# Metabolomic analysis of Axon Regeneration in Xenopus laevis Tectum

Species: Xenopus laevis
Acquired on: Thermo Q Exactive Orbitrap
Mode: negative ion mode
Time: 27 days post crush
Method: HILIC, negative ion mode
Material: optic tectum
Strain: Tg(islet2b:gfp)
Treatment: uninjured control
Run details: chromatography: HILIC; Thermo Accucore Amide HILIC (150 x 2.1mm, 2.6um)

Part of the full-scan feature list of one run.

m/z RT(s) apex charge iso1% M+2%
387.231 27 6.8e3 - - -
231.932 27 6.7e3 - - -
226.978 27 6.6e3 - - -
359.199 27 5.0e3 - - -
179.841 27 4.5e3 - - -
337.081 27 4.5e3 - - -
148.952 28 1.9e4 - - -
84.989 28 1.7e4 - - -
436.072 28 4.7e3 - - -
187.894 28 3.7e3 - - -
87.720 29 5.7e3 - - -
635.709 29 3.6e3 - - -
107.993 30 2.9e4 - - -
387.078 30 1.9e4 - - -
432.097 30 5.7e3 - - -
209.004 30 5.6e3 - - -
636.370 30 3.7e3 - - -
91.002 31 2.4e4 - - -
789.461 31 7.1e3 - - -
81.977 31 6.1e3 - - -
87.721 31 4.3e3 - - -
165.007 31 4.2e3 - - -
211.058 31 3.7e3 - - -
121.010 31 3.5e3 - - -
87.722 31 3.0e3 - - -
136.861 32 4.2e4 - - -
172.084 32 2.9e4 - - -
164.835 32 2.6e4 - - -
172.112 32 4.8e3 - - -
218.130 32 2.9e3 - - -
373.215 32 2.7e3 - - -
105.959 33 5.6e4 - - -
138.005 33 3.5e4 - - -
279.056 33 5.1e3 - - -
441.681 33 4.4e3 - - -
308.172 33 2.9e3 - - -
173.005 33 2.9e3 - - -
160.018 33 2.8e3 - - -
91.010 34 4.7e3 - - -
236.081 34 4.5e3 - - -
112.997 34 4.4e3 - - -
153.991 34 3.0e3 - - -
240.993 34 2.9e3 - - -
443.679 34 2.9e3 - - -
300.031 34 2.9e3 - - -
300.001 34 2.9e3 - - -
173.094 35 8.9e3 - - -
172.101 35 3.3e3 - - -
254.107 35 2.9e3 - - -
131.035 36 8.4e3 - - -
172.095 36 5.0e3 - - -
208.059 36 4.3e3 - - -
424.211 36 3.0e3 - - -
309.067 36 3.0e3 - - -
237.099 36 2.9e3 - - -
266.070 36 2.0e3 - - -
68.994 37 5.8e4 - - -
248.973 37 1.6e4 - - -
148.952 37 1.6e4 - - -
134.894 37 9.6e3 - - -
197.802 37 9.1e3 - - -
94.924 37 6.0e3 - - -
288.088 37 5.3e3 - - -
118.991 37 4.4e3 - - -
183.920 37 4.4e3 - - -
90.009 37 2.9e3 - - -
157.063 37 2.5e3 - - -
190.842 37 2.4e3 - - -
138.005 38 3.5e4 - - -
194.988 38 3.1e4 - - -
156.056 38 1.6e4 - - -
180.878 38 1.1e4 - - -
789.428 38 3.6e3 - - -
485.268 38 2.3e3 - - -
486.069 38 2.2e3 - - -
197.923 38 2.1e3 - - -
198.839 38 1.9e3 - - -
189.921 39 4.7e3 - - -
130.991 39 3.1e3 - - -
196.842 39 3.0e3 - - -
379.109 39 2.6e3 - - -
256.021 39 2.0e3 - - -
134.894 40 1.0e4 - - -
100.904 40 2.0e3 - - -
218.988 40 2.0e3 - - -
107.993 41 1.9e4 - - -
132.019 41 3.5e3 - - -
160.994 41 2.1e3 - - -
345.983 44 2.1e3 - - -
105.959 46 5.5e4 - - -
191.000 46 5.3e4 1 4 -
138.005 46 4.8e4 - - -
231.071 46 4.7e4 1 11 -
135.970 46 4.7e4 - - -
164.835 46 4.5e4 - - -
68.994 46 4.2e4 - - -
137.008 46 2.9e4 - - -
138.859 46 2.9e4 - - -
171.831 46 2.5e4 - - -
174.094 46 2.4e4 - - -
116.927 46 2.0e4 - - -
156.056 46 2.0e4 - - -
134.894 46 1.8e4 - - -
197.813 46 1.7e4 - - -
119.946 46 1.6e4 - - -
135.019 46 1.6e4 - - -
169.834 46 1.4e4 - - -
153.868 46 1.3e4 - - -
316.948 46 1.2e4 - - -
321.103 46 1.1e4 - - -
258.047 46 1.0e4 - - -
197.802 46 9.7e3 - - -
155.865 46 9.2e3 - - -
277.131 46 9.2e3 - - -
136.891 46 8.2e3 - - -
146.965 46 8.1e3 - - -
245.947 46 7.6e3 - - -
158.846 46 7.5e3 - - -
309.102 46 7.4e3 - - -
115.920 46 7.1e3 - - -
121.943 46 6.9e3 - - -
279.056 46 5.6e3 - - -
197.814 46 5.6e3 - - -
221.903 46 5.2e3 - - -
208.934 46 4.7e3 - - -
172.842 46 4.7e3 - - -
238.932 46 4.2e3 - - -
160.007 46 4.1e3 - - -
218.098 46 3.6e3 - - -
459.177 46 3.2e3 - - -
254.107 46 2.6e3 - - -
162.902 46 2.3e3 - - -
218.988 46 2.2e3 - - -
175.980 46 2.2e3 - - -
180.972 47 3.9e4 - - -
248.961 47 2.6e4 - - -
129.975 47 1.0e4 - - -
231.932 47 9.3e3 - - -
170.944 47 7.8e3 - - -
195.805 47 7.6e3 - - -
141.020 47 3.8e3 - - -
252.014 47 3.3e3 - - -
87.002 47 3.1e3 - - -
197.835 47 2.7e3 - - -
264.009 47 2.5e3 - - -
195.782 47 2.0e3 - - -
259.816 48 3.1e4 - - -
197.803 48 1.6e4 - - -
196.947 48 9.7e3 - - -
186.001 48 8.8e3 - - -
161.849 48 5.4e3 - - -
199.799 48 5.3e3 - - -
104.953 48 4.1e3 - - -
197.963 48 3.4e3 - - -
419.085 48 3.0e3 - - -
123.901 49 1.6e4 - - -
164.004 50 5.2e4 - - -
105.959 50 4.1e4 - - -
138.859 50 3.7e4 - - -
138.005 50 2.5e4 - - -
142.896 50 2.2e4 - - -
189.858 50 2.1e4 - - -
443.679 50 1.3e4 - - -
437.688 50 1.0e4 - - -
98.906 50 6.4e3 - - -
181.860 50 5.5e3 - - -
144.964 50 5.1e3 - - -
139.896 50 3.9e3 - - -
789.466 51 3.0e3 - - -
141.893 54 2.3e3 - - -
123.901 55 5.8e4 - - -
191.000 55 4.8e4 - - -
186.001 55 4.8e4 - - -
170.870 55 4.7e4 - - -
209.833 55 4.7e4 - - -
186.103 55 4.5e4 - - -
180.899 55 4.5e4 - - -
441.682 55 4.1e4 - - -
305.963 55 3.9e4 - - -
259.816 55 3.8e4 - - -
439.685 55 3.4e4 - - -
172.867 55 3.3e4 - - -
220.814 55 3.2e4 - - -
159.869 55 3.0e4 - - -
244.807 55 2.7e4 - - -
125.899 55 2.7e4 1 15 28
246.805 55 2.5e4 - - -
443.679 55 2.3e4 - - -
197.812 55 2.1e4 - - -
172.083 55 1.8e4 - - -
312.732 55 1.8e4 - - -
437.688 55 1.7e4 - - -
146.938 55 1.5e4 - - -
82.953 55 1.4e4 - - -
309.959 55 1.2e4 - - -
182.896 55 1.2e4 - - -
189.931 55 1.2e4 - - -
243.755 55 1.2e4 - - -
231.932 55 1.2e4 - - -
197.813 55 1.2e4 - - -
196.947 55 1.2e4 - - -
126.880 55 1.1e4 - - -
314.729 55 1.1e4 - - -
504.711 55 1.1e4 - - -
191.855 55 1.0e4 - - -
264.935 55 1.0e4 - - -
98.906 55 9.8e3 - - -
310.734 55 9.6e3 - - -
222.811 55 9.5e3 - - -
152.925 55 9.3e3 - - -
118.014 55 9.0e3 - - -
445.676 55 8.9e3 - - -
248.802 55 8.9e3 - - -
382.164 55 8.7e3 - - -
321.103 55 8.7e3 - - -
102.956 55 8.5e3 - - -
192.928 55 8.3e3 - - -
179.902 55 8.2e3 - - -
203.844 55 8.2e3 - - -
248.887 55 7.8e3 - - -
332.922 55 7.7e3 - - -
170.944 55 7.5e3 - - -
108.934 55 7.2e3 - - -
264.136 55 6.7e3 - - -
135.004 55 6.6e3 - - -
258.916 55 6.5e3 - - -
253.827 55 6.4e3 - - -
159.844 55 6.3e3 - - -
117.018 55 6.2e3 - - -
258.819 55 6.1e3 - - -
169.873 55 5.9e3 - - -
316.727 55 5.7e3 - - -
211.831 55 5.7e3 - - -
238.858 55 5.6e3 - - -
214.880 55 5.5e3 - - -
146.907 55 5.5e3 - - -
502.715 55 5.5e3 - - -
222.830 55 5.2e3 - - -
104.953 55 5.1e3 - - -
286.741 55 4.9e3 - - -
197.889 55 4.8e3 - - -
260.099 55 4.8e3 - - -
212.834 55 4.6e3 - - -
409.656 55 4.4e3 - - -
245.947 55 4.3e3 - - -
125.872 55 4.1e3 - - -
308.965 55 4.0e3 - - -
154.923 55 3.9e3 - - -
107.985 55 3.8e3 - - -
261.813 55 3.7e3 - - -
214.833 55 3.5e3 - - -
212.881 55 3.5e3 - - -
245.752 55 3.2e3 - - -
110.933 55 3.1e3 - - -
417.644 55 3.0e3 - - -
143.864 55 3.0e3 - - -
315.116 55 2.8e3 - - -
288.738 55 2.8e3 - - -
273.827 55 2.7e3 - - -
148.906 55 2.7e3 - - -
87.721 55 2.4e3 - - -
508.724 55 2.4e3 - - -
247.850 55 2.1e3 - - -
195.837 55 2.1e3 - - -
510.702 55 2.1e3 - - -
248.961 56 2.6e4 - - -
177.865 56 2.3e4 - - -
413.650 56 1.1e4 - - -
158.870 56 1.0e4 - - -
506.708 56 9.7e3 - - -
185.865 56 8.2e3 - - -
215.868 56 6.3e3 - - -
508.705 56 4.8e3 - - -
239.793 56 3.3e3 - - -
87.719 56 2.6e3 - - -
284.744 56 2.5e3 - - -
158.846 57 4.7e4 - - -
180.972 57 4.7e4 - - -
128.959 57 3.8e4 - - -
138.005 57 3.5e4 - - -
203.799 57 3.0e4 - - -
197.803 57 3.0e4 - - -
135.970 57 2.8e4 - - -
218.817 57 2.7e4 - - -
224.803 57 2.3e4 - - -
195.815 57 1.5e4 - - -
316.948 57 1.4e4 - - -
235.926 57 1.4e4 - - -
199.800 57 1.2e4 - - -
239.760 57 1.2e4 - - -
129.975 57 1.2e4 - - -
226.801 57 1.2e4 - - -
202.802 57 1.0e4 - - -
161.849 57 9.6e3 - - -
384.936 57 7.9e3 - - -
177.844 57 7.6e3 - - -
411.653 57 7.6e3 - - -
181.837 57 7.4e3 - - -
265.851 57 7.4e3 - - -
163.846 57 7.4e3 - - -
116.927 57 7.2e3 - - -
179.841 57 6.9e3 - - -
128.877 57 6.7e3 - - -
415.647 57 6.7e3 - - -
119.946 57 6.5e3 - - -
209.061 57 6.0e3 - - -
256.822 57 5.5e3 - - -
224.827 57 5.3e3 - - -
286.072 57 5.3e3 - - -
159.878 57 5.2e3 - - -
157.862 57 4.6e3 - - -
286.089 57 4.5e3 - - -
171.870 57 4.3e3 - - -
141.867 57 3.6e3 - - -
228.799 57 3.4e3 - - -
150.002 57 3.1e3 - - -
454.677 57 2.5e3 - - -
452.680 57 2.4e3 - - -
205.842 57 2.3e3 - - -
87.718 57 2.3e3 - - -
91.876 57 1.9e3 - - -
228.829 57 1.9e3 - - -
68.994 58 4.5e4 - - -
199.809 58 7.9e3 - - -
199.811 58 3.9e3 - - -
288.088 58 3.4e3 - - -
789.434 58 2.4e3 - - -
275.824 61 2.5e3 - - -
142.896 62 2.4e4 - - -
98.948 62 4.7e3 - - -
92.006 63 4.4e4 - - -
232.764 63 2.2e4 - - -
230.766 63 2.1e4 - - -
177.865 63 2.0e4 - - -
234.761 63 1.8e4 - - -
93.007 63 1.8e4 - - -
107.993 63 1.6e4 - - -
336.859 63 1.5e4 - - -
316.727 63 1.1e4 - - -
498.784 63 7.6e3 - - -
255.771 63 6.5e3 - - -
236.759 63 6.1e3 - - -
192.928 63 5.6e3 - - -
162.865 63 3.7e3 - - -
352.854 63 3.5e3 - - -
92.006 68 4.1e4 - - -
82.971 68 3.5e4 - - -
316.948 68 9.6e3 - - -
192.928 68 7.8e3 - - -
307.856 68 4.5e3 - - -
328.827 68 4.0e3 - - -
88.003 68 1.9e3 - - -
196.947 69 6.7e3 - - -
180.899 70 6.2e4 - - -
164.004 70 4.2e4 - - -
172.867 70 4.0e4 - - -
68.994 70 3.7e4 - - -
146.938 70 3.5e4 - - -
180.972 70 3.2e4 - - -
137.008 70 3.0e4 - - -
128.959 70 2.5e4 - - -
142.896 70 2.4e4 - - -
248.961 70 2.3e4 - - -
336.859 70 2.1e4 - - -
176.817 70 1.6e4 - - -
326.830 70 1.6e4 - - -
136.909 70 1.3e4 - - -
126.880 70 1.2e4 - - -
258.916 70 1.2e4 - - -
188.933 70 1.1e4 - - -
316.801 70 1.1e4 - - -
189.931 70 9.6e3 - - -
264.935 70 7.4e3 - - -
174.864 70 7.3e3 - - -
128.877 70 6.7e3 - - -
384.936 70 6.5e3 - - -
129.975 70 6.1e3 - - -
318.798 70 5.5e3 - - -
168.875 70 5.5e3 - - -
386.842 70 4.2e3 - - -
217.865 70 4.1e3 - - -
326.904 70 3.2e3 - - -
138.906 70 3.2e3 - - -
238.932 70 3.0e3 - - -
162.865 70 2.8e3 - - -
335.862 70 2.8e3 - - -
472.761 70 2.3e3 - - -
182.810 70 2.3e3 - - -
192.932 70 2.2e3 - - -
168.836 70 2.1e3 - - -
245.947 70 2.0e3 - - -
222.797 70 1.9e3 - - -
138.005 71 1.6e4 - - -
112.987 71 1.0e4 - - -
91.001 71 8.2e3 - - -
315.734 71 4.6e3 - - -
297.827 71 2.1e3 - - -
112.996 71 1.9e3 - - -
317.732 71 1.9e3 - - -
288.088 72 4.7e3 - - -
